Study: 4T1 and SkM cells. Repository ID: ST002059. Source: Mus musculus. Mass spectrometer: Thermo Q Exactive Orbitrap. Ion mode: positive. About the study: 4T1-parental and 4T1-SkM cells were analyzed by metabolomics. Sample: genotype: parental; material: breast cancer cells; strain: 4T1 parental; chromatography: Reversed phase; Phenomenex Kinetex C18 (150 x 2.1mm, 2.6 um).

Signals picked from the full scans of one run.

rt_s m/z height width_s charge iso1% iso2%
197 85.040 6.2e3 4 - - -
197 138.066 2.6e3 13 - - -
197 106.052 1.6e3 6 - - -
197 335.198 2.5e3 5 - - -
197 162.128 1.9e3 10 - - -
197 192.138 1.9e3 9 - - -
197 283.263 1.8e3 5 - - -
197 438.379 1.8e3 5 - - -
197 185.007 1.8e3 21 - - -
197 98.961 1.5e3 11 - - -
197 327.933 1.4e3 4 - - -
198 75.100 8.4e3 20 - - -
198 139.123 2.9e3 18 - - -
198 98.060 1.7e3 16 - - -
198 746.604 2.4e3 6 - - -
198 127.050 1.8e3 7 - - -
198 130.066 1.4e3 6 - - -
198 120.056 1.4e3 4 - - -
198 182.009 1.4e3 7 - - -
198 355.321 1.4e3 4 - - -
198 421.352 1.4e3 4 - - -
198 158.118 1.3e3 3 - - -
199 84.057 1.1e4 3 - - -
199 836.615 1.7e3 5 - - -
199 332.964 1.5e3 7 - - -
199 147.977 1.4e3 5 - - -
199 214.150 2.3e3 18 - - -
199 360.311 2.1e3 6 - - -
199 510.436 1.8e3 5 - - -
199 443.334 1.8e3 5 - - -
199 377.212 1.6e3 6 - - -
199 128.082 1.5e3 4 - - -
199 452.394 1.5e3 4 - - -
199 399.308 1.4e3 5 - - -
199 165.113 1.4e3 7 - - -
200 126.094 2.3e3 7 - - -
200 217.985 1.5e3 22 - - -
200 496.420 1.5e3 7 - - -
200 556.442 2.3e3 4 - - -
200 178.949 1.7e3 5 - - -
200 140.996 1.7e3 30 - - -
200 65.019 1.7e3 15 - - -
200 462.861 1.6e3 7 - - -
200 290.847 1.5e3 8 - - -
200 286.906 1.5e3 8 - - -
200 570.457 1.4e3 4 - - -
201 144.102 2.1e3 13 - - -
201 91.006 7.2e3 3 - - -
201 200.184 1.5e3 6 - - -
201 122.060 1.4e3 2 - - -
202 336.326 1.0e4 3 1 22 -
202 93.057 5.3e3 31 - - -
202 81.988 2.4e3 8 - - -
202 84.911 2.1e3 5 - - -
202 136.076 1.7e3 4 - - -
202 130.123 1.6e3 8 - - -
202 182.018 1.6e3 10 - - -
202 340.348 1.5e3 3 - - -
202 364.357 1.5e3 4 - - -
202 84.057 1.4e4 4 - - -
203 100.063 1.4e5 2 - - -
203 85.040 1.3e5 2 - - -
203 72.068 3.5e4 4 - - -
203 99.055 1.1e4 3 - - -
203 197.103 2.1e3 5 - - -
203 111.055 1.8e3 4 - - -
203 186.987 1.4e3 7 - - -
204 179.093 2.2e4 4 - - -
204 176.106 4.9e3 3 - - -
204 137.071 2.0e3 4 - - -
204 239.149 1.4e3 6 - - -
204 202.086 2.4e3 29 - - -
204 98.060 1.5e3 6 - - -
204 98.079 1.5e3 14 - - -
205 288.253 3.1e3 13 - - -
205 335.198 2.6e3 3 - - -
205 304.299 2.1e3 5 - - -
205 290.847 2.0e3 2 - - -
205 327.933 1.9e3 6 - - -
205 186.185 1.9e3 15 - - -
205 207.124 1.9e3 14 - - -
205 307.188 1.8e3 3 - - -
205 736.574 1.7e3 10 - - -
205 128.143 1.7e3 4 - - -
205 135.066 1.5e3 4 - - -
205 171.186 1.5e3 5 - - -
205 118.527 1.4e3 5 - - -
206 570.457 1.7e3 5 - - -
206 510.435 1.7e3 2 - - -
206 84.911 1.6e3 8 - - -
206 102.077 1.6e3 21 - - -
206 109.521 1.5e3 6 - - -
206 182.985 1.4e3 10 - - -
206 194.096 1.4e3 5 - - -
206 91.006 9.1e3 4 - - -
206 171.094 2.6e3 6 - - -
206 443.333 1.9e3 3 - - -
207 391.284 2.9e4 3 1 22 -
207 340.357 9.9e3 4 1 21 -
207 366.373 9.5e3 5 1 31 -
207 413.266 8.5e3 2 - - -
207 429.240 6.3e3 2 - - -
207 149.023 5.3e3 4 - - -
207 98.919 2.3e3 11 - - -
207 112.520 2.0e3 6 - - -
207 141.139 1.4e3 6 - - -
207 178.949 1.3e3 8 - - -
208 167.093 3.7e3 3 - - -
208 113.034 2.2e3 57 - - -
208 137.082 2.0e3 4 - - -
208 114.074 2.0e3 8 - - -
208 185.007 1.4e3 6 - - -
208 84.057 1.4e4 3 - - -
208 814.686 3.1e3 21 - - -
208 321.146 2.1e3 9 - - -
208 150.113 2.0e3 8 - - -
208 198.004 1.8e3 10 - - -
209 132.534 1.6e3 19 - - -
209 126.094 1.5e3 6 - - -
209 188.129 1.6e3 5 - - -
209 165.114 1.5e3 9 - - -
210 128.058 1.5e3 7 - - -
210 86.096 1.9e4 14 - - -
210 84.057 1.3e4 2 - - -
210 112.896 6.8e3 7 - - -
210 133.033 3.4e3 7 - - -
210 112.051 1.6e3 6 - - -
210 70.048 1.5e3 6 - - -
211 296.256 3.8e3 9 - - -
211 643.587 3.7e3 34 - - -
211 736.542 3.6e3 6 - - -
211 292.275 2.7e3 9 - - -
211 112.519 2.1e3 6 - - -
211 530.323 2.1e3 13 - - -
211 526.431 1.9e3 3 - - -
211 279.093 1.7e3 5 - - -
211 127.123 1.6e3 10 - - -
211 162.128 1.6e3 9 - - -
211 266.842 1.6e3 15 - - -
212 708.511 6.5e3 8 1 54 -
212 273.167 1.6e3 6 - - -
212 140.068 1.6e3 9 - - -
212 744.589 1.5e3 5 - - -
212 663.453 7.3e3 6 1 39 -
212 151.123 3.7e3 4 - - -
212 680.480 3.4e3 6 - - -
212 356.256 2.6e3 4 - - -
212 722.489 2.5e3 7 - - -
212 394.874 2.3e3 8 - - -
212 236.989 2.0e3 5 - - -
212 443.334 1.9e3 3 - - -
212 151.087 1.5e3 13 - - -
212 756.550 1.4e3 5 - - -
212 160.133 1.4e3 4 - - -
212 247.166 1.3e3 8 - - -
213 459.302 1.1e4 3 1 36 -
213 518.339 9.0e3 3 - - -
213 354.318 7.7e3 3 1 38 -
213 476.328 7.2e3 4 - - -
213 112.087 5.0e3 3 - - -
213 504.360 4.5e3 3 - - -
213 290.847 2.4e3 4 - - -
213 482.405 2.2e3 21 - - -
213 128.082 1.8e3 10 - - -
213 789.617 1.8e3 5 - - -
213 340.348 1.5e3 5 - - -
213 426.821 1.5e3 4 - - -
213 90.507 4.9e3 24 - - -
213 96.056 2.3e3 4 - - -
214 81.045 4.2e4 3 - - -
214 100.063 1.9e4 3 - - -
214 85.040 1.7e4 3 - - -
214 99.055 1.5e4 2 - - -
214 140.082 7.9e3 2 - - -
214 72.068 5.2e3 4 - - -
214 68.050 3.3e3 3 - - -
214 153.090 2.3e3 5 - - -
214 122.060 1.7e3 7 - - -
214 135.117 1.7e3 5 - - -
214 145.122 1.5e3 4 - - -
214 216.986 1.5e3 4 - - -
214 475.325 1.8e4 2 - - -
214 491.299 1.7e4 2 1 28 -
214 91.006 8.8e3 5 - - -
214 531.407 2.7e3 5 - - -
214 186.987 1.7e3 9 - - -
214 138.017 1.4e3 9 - - -
215 135.079 2.8e3 14 - - -
215 138.066 1.7e3 8 - - -
215 84.057 1.4e4 5 - - -
215 94.053 7.0e3 9 - - -
215 185.092 2.0e3 17 - - -
216 410.848 2.3e3 3 - - -
216 132.003 1.0e4 3 - - -
216 96.922 6.4e3 4 - - -
216 206.886 2.8e3 5 - - -
216 162.128 1.4e3 7 - - -
217 453.167 1.9e3 7 - - -
217 182.985 1.6e3 7 - - -
217 272.222 1.5e3 10 - - -
217 166.989 1.5e3 5 - - -
217 250.159 1.3e3 10 - - -
217 227.154 1.4e3 4 - - -
218 88.112 2.0e4 6 - - -
218 286.907 2.0e3 4 - - -
218 119.090 1.8e3 22 - - -
218 194.096 1.7e3 13 - - -
218 394.873 1.6e3 4 - - -
218 239.149 1.4e3 6 - - -
218 90.977 3.7e4 3 - - -
218 79.990 2.8e4 3 - - -
218 122.924 2.5e4 5 - - -
218 74.071 8.8e3 3 - - -
218 174.938 6.3e3 5 - - -
218 98.919 2.1e3 7 - - -
218 178.035 2.0e3 16 - - -
218 65.019 2.0e3 3 - - -
218 125.107 1.8e3 16 - - -
218 250.868 1.8e3 9 - - -
218 126.093 1.7e3 10 - - -
218 203.994 1.4e3 9 - - -
219 90.507 6.7e3 4 - - -
219 111.522 5.8e3 5 - - -
219 492.302 2.7e3 4 - - -
219 172.115 2.5e3 11 - - -
219 377.212 2.3e3 10 - - -
219 556.442 2.0e3 8 - - -
219 114.128 1.5e3 10 - - -
219 332.964 1.4e3 3 - - -
220 91.006 1.2e4 8 - - -
220 85.076 2.0e3 11 - - -
220 192.138 1.7e3 8 - - -
220 453.343 1.6e3 3 - - -
220 124.039 1.5e3 4 - - -
220 73.028 1.4e3 4 - - -
220 300.992 1.4e3 8 - - -
220 83.085 1.3e3 4 - - -
221 130.123 1.6e3 11 - - -
221 144.077 1.5e3 6 - - -
221 84.057 1.4e4 9 - - -
221 113.034 2.1e3 8 - - -
222 81.045 5.2e4 2 - - -
222 99.055 1.9e4 2 - - -
222 100.063 1.1e4 2 - - -
222 140.082 1.0e4 2 - - -
222 85.040 9.1e3 3 - - -
222 94.052 9.0e3 2 - - -
222 112.063 6.0e3 4 - - -
222 71.060 5.5e3 2 - - -
222 176.106 3.7e3 4 - - -
222 138.066 2.3e3 6 - - -
222 812.614 2.2e3 5 - - -
222 114.074 1.6e3 5 - - -
222 159.076 1.3e3 5 - - -
222 276.871 1.4e3 4 - - -
223 364.357 1.0e4 4 1 25 -
223 90.507 5.2e3 4 - - -
223 526.430 1.7e3 5 - - -
224 152.022 2.5e3 6 - - -
224 133.076 2.0e3 4 - - -
225 103.095 1.1e4 68 - - -
225 112.896 9.6e3 4 - - -
225 74.071 9.5e3 4 - - -
225 190.912 7.9e3 4 - - -
225 146.118 5.0e3 4 - - -
225 342.337 4.8e3 2 - - -
225 124.923 4.4e3 2 - - -
225 326.887 3.3e3 5 - - -
225 218.108 2.6e3 2 - - -
225 85.048 2.3e3 6 - - -
225 426.821 2.3e3 4 - - -
225 171.076 1.9e3 12 - - -
225 207.124 1.6e3 3 - - -
225 254.247 1.5e3 6 - - -
225 375.214 4.7e4 3 1 20 -
225 359.240 4.6e4 3 1 22 -
225 86.096 3.9e4 3 - - -
225 122.924 2.6e4 4 - - -
225 258.899 1.1e4 4 - - -
225 156.042 9.6e3 3 - - -
225 491.299 8.6e3 3 - - -
225 233.078 6.4e3 4 - - -
225 273.167 4.5e3 2 - - -
225 457.277 4.4e3 2 - - -
225 230.955 4.2e3 2 - - -
225 160.965 3.5e3 9 - - -
225 264.844 3.4e3 6 - - -
225 179.064 3.0e3 12 - - -
225 130.065 2.5e3 3 - - -
225 227.015 2.0e3 6 - - -
226 140.011 6.4e4 2 - - -
226 281.165 2.8e3 3 - - -
226 216.981 2.5e5 1 - - -
226 175.954 6.3e4 2 - - -
226 98.984 6.0e4 2 - - -
226 788.613 1.3e4 2 - - -
226 522.354 1.0e4 1 - - -
227 162.907 3.8e5 1 - - -
227 362.326 3.6e5 4 - - -
227 203.933 2.6e5 1 - - -
227 82.945 1.6e5 1 - - -
227 88.068 1.6e5 2 - - -
227 277.910 1.5e5 1 - - -
227 107.967 1.2e5 1 - - -
227 734.568 1.0e5 3 - - -
227 140.068 9.9e4 1 - - -
227 125.082 3.1e5 2 - - -
227 110.071 2.8e5 2 - - -
227 65.019 2.2e5 2 - - -
227 310.912 1.5e5 1 - - -
227 222.954 1.5e5 1 - - -
227 138.103 1.4e5 1 - - -
227 109.076 1.4e5 1 - - -
227 317.902 1.2e5 1 - - -
227 174.938 8.6e4 1 - - -
227 265.177 8.6e4 1 - - -
227 206.140 4.7e4 1 - - -
228 100.112 4.4e5 2 - - -
228 81.045 4.1e5 3 - - -
228 88.112 2.2e5 2 - - -
228 279.934 1.9e5 2 - - -
228 248.163 1.5e5 2 - - -
228 192.138 1.5e5 1 - - -
228 200.972 8.9e4 1 - - -
228 211.946 4.3e5 2 - - -
228 190.489 2.8e5 2 - - -
228 166.097 2.6e5 3 - - -
228 221.994 2.0e5 13 - - -
228 760.584 1.2e5 4 1 47 -
228 176.143 4.3e5 3 - - -
228 117.026 4.0e5 3 - - -
228 103.955 3.7e5 2 - - -
228 186.222 3.2e5 2 - - -
228 304.921 3.1e5 1 - - -
228 204.020 2.9e5 2 - - -
228 178.134 2.8e5 2 - - -
228 177.490 2.7e5 3 - - -
228 124.964 2.6e5 2 - - -
228 232.004 2.5e5 3 - - -
228 335.910 2.5e5 2 - - -
228 99.969 2.5e5 3 - - -
228 202.996 2.4e5 2 - - -
228 93.503 2.4e5 3 - - -
228 190.957 2.2e5 3 - - -
228 139.539 2.1e5 2 - - -
228 80.049 2.0e5 6 - - -
228 256.915 2.0e5 5 - - -
228 341.904 1.8e5 1 - - -
228 148.112 1.4e5 2 - - -
229 127.968 4.1e5 2 - - -
229 162.983 4.0e5 2 - - -
229 331.913 3.8e5 2 - - -
229 168.994 3.7e5 2 - - -
229 311.945 3.0e5 2 - - -
229 82.537 2.9e5 2 - - -
229 131.156 2.9e5 2 - - -
229 194.985 2.8e5 3 - - -
229 290.268 2.8e5 3 - - -
229 327.918 2.7e5 2 - - -
229 297.956 2.5e5 2 - - -
229 300.289 2.4e5 2 - - -
229 105.954 2.4e5 2 - - -
229 223.014 2.1e5 4 - - -
229 129.555 1.9e5 3 - - -
229 318.936 1.7e5 2 - - -
229 108.517 1.7e5 2 - - -
229 172.976 1.6e5 3 - - -
229 125.071 1.6e5 10 - - -
229 101.509 1.4e5 2 - - -
229 224.992 1.4e5 3 - - -
229 411.820 1.3e5 1 - - -
229 193.974 1.3e5 2 - - -
229 134.029 1.3e5 2 - - -
229 178.949 4.4e5 2 - - -
229 315.940 4.4e5 2 - - -
229 118.047 3.9e5 2 - - -
229 167.506 3.8e5 2 - - -
229 114.518 3.7e5 3 - - -
229 287.888 3.6e5 2 - - -
229 248.056 3.4e5 2 - - -
229 202.010 3.4e5 2 - - -
229 154.967 3.3e5 6 - - -
229 225.015 3.0e5 3 - - -
229 142.981 2.9e5 2 - - -
229 313.928 2.8e5 3 - - -
229 193.999 2.7e5 4 - - -
229 100.014 2.7e5 3 - - -
229 135.031 2.6e5 2 - - -
229 213.010 2.3e5 3 - - -
229 92.004 2.1e5 3 - - -
229 354.931 2.0e5 10 - - -
229 125.038 2.0e5 2 - - -
229 236.957 2.0e5 3 - - -
229 82.019 2.0e5 3 - - -
229 271.894 1.9e5 2 - - -
229 73.532 1.9e5 3 - - -
229 189.489 1.9e5 2 - - -
229 194.154 1.8e5 2 - - -
229 123.547 1.5e5 2 - - -
229 85.067 1.4e5 12 - - -
